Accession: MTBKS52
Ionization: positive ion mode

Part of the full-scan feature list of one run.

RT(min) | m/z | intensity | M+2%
17.06 | 933.522 | 1.0e2 | -
17.06 | 526.534 | 1.0e2 | -
17.06 | 605.591 | 9.3e1 | -
17.07 | 590.565 | 1.7e2 | -
17.07 | 650.657 | 1.6e2 | -
17.07 | 498.903 | 9.7e1 | -
17.07 | 597.600 | 9.6e1 | -
17.08 | 620.608 | 2.3e2 | -
17.08 | 596.608 | 2.0e2 | -
17.08 | 604.575 | 1.9e2 | -
17.08 | 636.646 | 1.8e2 | -
17.08 | 430.915 | 1.5e2 | -
17.08 | 660.641 | 1.4e2 | -
17.08 | 524.513 | 1.4e2 | -
17.08 | 574.526 | 1.1e2 | -
17.09 | 578.567 | 2.1e2 | -
17.09 | 582.590 | 1.7e2 | -
17.09 | 662.659 | 1.5e2 | -
17.10 | 552.553 | 1.8e2 | -
17.11 | 602.561 | 1.2e2 | -
17.11 | 652.653 | 1.2e2 | -
17.11 | 678.678 | 1.0e2 | -
17.11 | 540.538 | 1.4e2 | -
17.11 | 524.523 | 1.3e2 | -
17.11 | 546.502 | 8.7e1 | -
17.12 | 685.441 | 1.8e3 | -
17.12 | 764.539 | 5.2e2 | -
17.12 | 694.498 | 4.1e2 | -
17.12 | 750.536 | 2.6e2 | -
17.12 | 512.521 | 9.7e1 | -
17.12 | 421.334 | 9.3e1 | -
17.13 | 763.526 | 5.6e2 | -
17.13 | 708.518 | 3.1e2 | -
17.13 | 663.461 | 2.5e2 | -
17.13 | 742.498 | 2.0e2 | -
17.13 | 1348.848 | 8.9e1 | -
17.14 | 694.509 | 3.7e2 | -
17.14 | 621.620 | 1.1e2 | -
17.15 | 560.523 | 1.1e2 | -
17.15 | 144.988 | 1.1e2 | -
17.17 | 620.615 | 2.3e2 | -
17.17 | 538.535 | 1.6e2 | -
17.17 | 595.602 | 1.3e2 | -
17.18 | 540.542 | 1.4e2 | -
17.18 | 362.931 | 1.2e2 | -
17.18 | 637.645 | 9.4e1 | -
17.19 | 592.580 | 2.3e2 | -
17.19 | 632.617 | 1.8e2 | -
17.19 | 564.556 | 1.8e2 | -
17.19 | 596.600 | 1.8e2 | -
17.19 | 536.518 | 1.5e2 | -
17.19 | 158.968 | 1.3e2 | -
17.20 | 590.561 | 1.8e2 | -
17.20 | 630.595 | 1.4e2 | -
17.20 | 548.513 | 1.3e2 | -
17.20 | 498.906 | 1.3e2 | -
17.20 | 579.562 | 1.2e2 | -
17.21 | 608.605 | 2.3e2 | -
17.21 | 550.529 | 2.0e2 | -
17.21 | 562.534 | 1.5e2 | -
17.22 | 564.548 | 2.0e2 | -
17.22 | 614.550 | 8.9e1 | -
17.22 | 226.955 | 2.9e2 | -
17.22 | 566.567 | 2.2e2 | -
17.22 | 265.968 | 1.1e2 | -
17.22 | 144.986 | 1.0e2 | -
17.22 | 619.590 | 1.0e2 | -
17.22 | 567.556 | 9.3e1 | -
17.23 | 580.582 | 2.2e2 | -
17.23 | 582.591 | 2.1e2 | -
17.23 | 610.622 | 1.8e2 | -
17.23 | 554.566 | 1.5e2 | -
17.23 | 616.581 | 1.4e2 | -
17.23 | 672.647 | 1.2e2 | -
17.23 | 702.861 | 9.5e1 | -
17.24 | 606.600 | 2.4e2 | -
17.24 | 622.630 | 2.3e2 | -
17.24 | 608.610 | 2.2e2 | -
17.24 | 690.683 | 1.1e2 | -
17.25 | 552.556 | 1.8e2 | -
17.25 | 636.637 | 1.8e2 | -
17.26 | 596.613 | 1.8e2 | -
17.26 | 579.571 | 1.1e2 | -
17.27 | 648.644 | 1.9e2 | -
17.27 | 582.583 | 1.7e2 | -
17.27 | 621.615 | 1.3e2 | -
17.27 | 602.561 | 1.2e2 | -
17.28 | 265.963 | 1.1e2 | -
17.28 | 115.089 | 1.3e2 | -
17.28 | 595.597 | 1.2e2 | -
17.28 | 399.321 | 1.1e2 | -
17.28 | 560.517 | 1.0e2 | -
17.29 | 421.334 | 2.6e2 | -
17.29 | 508.491 | 8.8e1 | -
17.30 | 635.632 | 9.4e1 | -
17.30 | 567.557 | 9.1e1 | -
17.31 | 550.537 | 2.0e2 | -
17.31 | 552.550 | 1.9e2 | -
17.32 | 430.917 | 1.8e2 | -
17.33 | 630.595 | 1.3e2 | -
17.33 | 574.529 | 1.2e2 | -
17.33 | 534.501 | 1.1e2 | -
17.34 | 663.666 | 9.8e1 | -
17.35 | 562.527 | 1.5e2 | -
17.35 | 607.600 | 1.3e2 | -
17.36 | 650.654 | 1.6e2 | -
17.36 | 362.930 | 1.1e2 | -
17.36 | 625.634 | 8.7e1 | -
17.37 | 646.625 | 1.5e2 | -
17.38 | 606.596 | 2.2e2 | -
17.38 | 566.892 | 1.3e2 | -
17.39 | 498.908 | 1.4e2 | -
17.39 | 638.656 | 1.3e2 | -
17.39 | 588.531 | 9.6e1 | -
17.39 | 551.534 | 9.6e1 | -
17.39 | 226.957 | 2.9e2 | -
17.39 | 680.692 | 8.9e1 | -
17.40 | 632.616 | 1.7e2 | -
17.40 | 508.493 | 8.7e1 | -
17.41 | 636.637 | 1.8e2 | -
17.41 | 540.542 | 1.3e2 | -
17.41 | 605.573 | 9.5e1 | -
17.43 | 590.558 | 1.6e2 | -
17.43 | 602.560 | 1.2e2 | -
17.44 | 797.521 | 8.3e3 | 12
17.44 | 865.510 | 8.3e2 | -
17.44 | 691.413 | 3.9e2 | -
17.44 | 792.571 | 3.4e2 | -
17.44 | 867.526 | 1.4e2 | -
17.44 | 731.443 | 5.6e2 | -
17.44 | 772.473 | 3.4e2 | -
17.44 | 648.645 | 1.8e2 | -
17.45 | 594.595 | 2.2e2 | -
17.45 | 633.617 | 9.4e1 | -
17.45 | 512.507 | 9.3e1 | -
17.46 | 582.584 | 1.8e2 | -
17.46 | 568.578 | 1.7e2 | -
17.46 | 540.549 | 1.4e2 | -
17.47 | 576.551 | 1.8e2 | -
17.48 | 566.565 | 1.9e2 | -
17.48 | 590.565 | 1.6e2 | -
17.49 | 554.564 | 1.5e2 | -
17.49 | 579.562 | 1.2e2 | -
17.50 | 702.846 | 9.4e1 | -
17.50 | 552.551 | 1.9e2 | -
17.50 | 618.591 | 1.7e2 | -
17.50 | 676.681 | 1.1e2 | -
17.50 | 658.627 | 1.0e2 | -
17.51 | 510.509 | 1.0e2 | -
17.52 | 622.622 | 2.2e2 | -
17.52 | 634.626 | 1.9e2 | -
17.52 | 552.542 | 1.7e2 | -
17.52 | 650.653 | 1.5e2 | -
17.52 | 649.648 | 1.0e2 | -
17.53 | 596.609 | 1.7e2 | -
17.53 | 550.542 | 1.6e2 | -
17.53 | 674.659 | 1.2e2 | -
17.53 | 593.585 | 1.1e2 | -
17.53 | 522.510 | 1.1e2 | -
17.54 | 538.536 | 1.6e2 | -
17.54 | 678.672 | 1.1e2 | -
17.54 | 623.639 | 9.0e1 | -
17.55 | 580.581 | 2.1e2 | -
17.55 | 646.628 | 1.8e2 | -
17.55 | 550.532 | 1.6e2 | -
17.55 | 524.519 | 1.4e2 | -
17.55 | 595.584 | 1.1e2 | -
17.55 | 566.567 | 2.0e2 | -
17.55 | 618.599 | 1.8e2 | -
17.55 | 540.541 | 1.3e2 | -
17.55 | 676.668 | 1.2e2 | -
17.55 | 569.568 | 8.9e1 | -
17.56 | 592.584 | 2.0e2 | -
17.56 | 620.615 | 2.0e2 | -
17.56 | 662.660 | 1.6e2 | -
17.57 | 610.613 | 1.5e2 | -
17.58 | 616.575 | 1.2e2 | -
17.59 | 582.602 | 1.3e2 | -
17.61 | 467.105 | 1.5e2 | -
17.61 | 536.524 | 1.0e2 | -
17.64 | 596.595 | 1.0e2 | -
17.64 | 602.559 | 9.9e1 | -
17.66 | 430.920 | 4.6e2 | -
17.66 | 770.856 | 4.3e2 | -
17.66 | 566.895 | 4.0e2 | -
17.66 | 1042.809 | 2.7e2 | -
17.67 | 498.906 | 3.6e2 | -
17.67 | 568.574 | 1.2e2 | -
17.68 | 702.868 | 4.2e2 | -
17.68 | 906.832 | 3.2e2 | -
17.68 | 974.821 | 3.2e2 | -
17.68 | 362.931 | 2.5e2 | -
17.68 | 1178.775 | 1.9e2 | -
17.68 | 1314.745 | 1.6e2 | -
17.68 | 566.564 | 1.5e2 | -
17.69 | 838.849 | 3.6e2 | -
17.70 | 226.955 | 5.3e2 | -
17.70 | 430.917 | 4.8e2 | -
17.70 | 634.880 | 4.0e2 | -
17.70 | 1110.793 | 2.2e2 | -
17.71 | 1246.752 | 1.6e2 | -
17.72 | 590.550 | 1.3e2 | -
17.72 | 676.668 | 1.0e2 | -
17.72 | 632.617 | 1.4e2 | -
17.73 | 636.649 | 1.5e2 | -
17.73 | 676.677 | 1.0e2 | -
17.73 | 616.571 | 9.7e1 | -
17.74 | 608.605 | 1.6e2 | -
17.74 | 621.593 | 9.3e1 | -
17.75 | 634.618 | 1.5e2 | -
17.75 | 265.964 | 9.6e1 | -
17.75 | 678.672 | 9.6e1 | -
17.76 | 580.585 | 1.7e2 | -
17.77 | 592.582 | 1.6e2 | -
17.77 | 596.603 | 1.5e2 | -
17.77 | 562.533 | 1.2e2 | -
17.77 | 588.550 | 1.0e2 | -
17.77 | 536.517 | 1.1e2 | -
17.77 | 265.968 | 1.1e2 | -
17.78 | 608.616 | 1.8e2 | -
17.78 | 634.626 | 1.6e2 | -
17.78 | 646.625 | 1.3e2 | -
17.81 | 146.982 | 3.3e2 | -
17.82 | 299.888 | 5.5e2 | -
17.82 | 102.034 | 2.9e2 | -
17.82 | 153.956 | 2.7e2 | -
17.83 | 149.957 | 5.3e2 | -
17.83 | 144.985 | 2.6e2 | -
17.84 | 258.886 | 2.5e2 | -
17.84 | 304.893 | 2.2e2 | -
17.84 | 128.955 | 1.5e2 | -
17.84 | 156.976 | 1.0e2 | -
17.85 | 147.972 | 1.9e2 | -
17.85 | 139.972 | 1.5e2 | -
17.86 | 182.983 | 7.0e2 | -
17.86 | 110.019 | 5.3e2 | -
17.87 | 287.891 | 3.7e2 | -
17.88 | 172.964 | 2.8e2 | -
17.90 | 131.935 | 2.2e2 | -
17.90 | 277.865 | 1.8e2 | -
17.90 | 110.523 | 9.2e1 | -
17.91 | 171.997 | 1.0e2 | -
17.92 | 141.958 | 9.8e2 | -
17.92 | 158.961 | 7.4e2 | -
17.92 | 182.986 | 5.8e2 | -
17.92 | 113.965 | 5.1e2 | -
17.92 | 154.993 | 2.6e2 | -
17.93 | 130.969 | 3.3e2 | -
17.96 | 234.950 | 5.3e2 | -
17.96 | 193.925 | 2.1e2 | -
17.96 | 185.963 | 1.9e2 | -
17.96 | 334.874 | 1.6e2 | -
17.96 | 385.832 | 1.2e2 | -
17.96 | 210.927 | 1.1e2 | -
17.97 | 386.833 | 1.2e2 | -
17.98 | 236.946 | 1.0e2 | -
17.99 | 185.965 | 2.0e2 | -
18.32 | 186.964 | 9.5e1 | -
19.21 | 158.966 | 1.4e2 | -
19.31 | 158.963 | 1.3e2 | -
